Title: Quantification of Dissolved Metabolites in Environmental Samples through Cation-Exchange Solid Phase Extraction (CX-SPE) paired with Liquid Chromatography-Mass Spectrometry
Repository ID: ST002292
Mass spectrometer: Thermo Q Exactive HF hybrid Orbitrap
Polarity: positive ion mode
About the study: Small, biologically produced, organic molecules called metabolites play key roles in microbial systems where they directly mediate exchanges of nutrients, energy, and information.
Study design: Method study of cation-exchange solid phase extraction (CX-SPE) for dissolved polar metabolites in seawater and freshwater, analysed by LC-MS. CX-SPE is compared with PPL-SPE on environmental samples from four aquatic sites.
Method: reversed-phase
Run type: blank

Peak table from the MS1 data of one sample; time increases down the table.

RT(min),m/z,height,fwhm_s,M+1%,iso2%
2.42,250.988,1.9e5,5,-,-
2.42,341.104,6.8e4,5,-,-
2.42,219.113,6.6e4,5,-,-
2.42,110.522,1.2e5,4,-,-
2.43,232.170,6.8e4,5,-,-
2.44,296.046,2.8e5,5,-,-
2.44,182.118,1.3e5,4,-,-
2.45,222.149,9.5e4,9,-,-
2.45,166.050,8.5e4,8,-,-
2.46,110.522,1.3e5,2,-,-
2.46,99.014,7.2e4,2,-,-
2.47,186.149,1.7e5,5,-,-
2.48,217.107,1.1e5,4,-,-
2.48,110.522,1.0e5,1,-,-
2.49,143.118,6.9e4,4,-,-
2.52,127.076,1.7e5,7,-,-
2.53,187.144,2.4e5,4,-,-
2.53,110.522,1.3e5,4,-,-
2.53,209.126,6.8e4,4,-,-
2.53,170.118,1.3e5,4,-,-
2.54,135.044,1.7e5,7,-,-
2.55,125.060,2.7e5,6,9,-
2.56,163.087,7.6e4,5,-,-
2.56,110.522,1.2e5,2,-,-
2.57,124.076,2.5e5,5,-,-
2.57,213.925,8.3e4,7,-,-
2.57,349.053,6.7e4,4,-,-
2.58,167.055,2.1e5,4,-,-
2.59,167.549,1.8e5,18,-,-
2.59,149.045,1.3e5,4,-,-
2.59,190.072,9.4e4,3,-,-
2.60,99.014,9.1e4,4,-,-
2.60,113.060,1.7e5,5,-,-
2.62,188.563,2.4e5,26,-,-
2.62,129.091,9.7e4,14,-,-
2.62,99.014,7.9e4,12,-,-
2.64,127.021,3.9e5,5,-,-
2.65,123.117,1.4e5,5,-,-
2.65,145.134,1.2e5,5,-,-
2.67,278.212,1.0e5,4,-,-
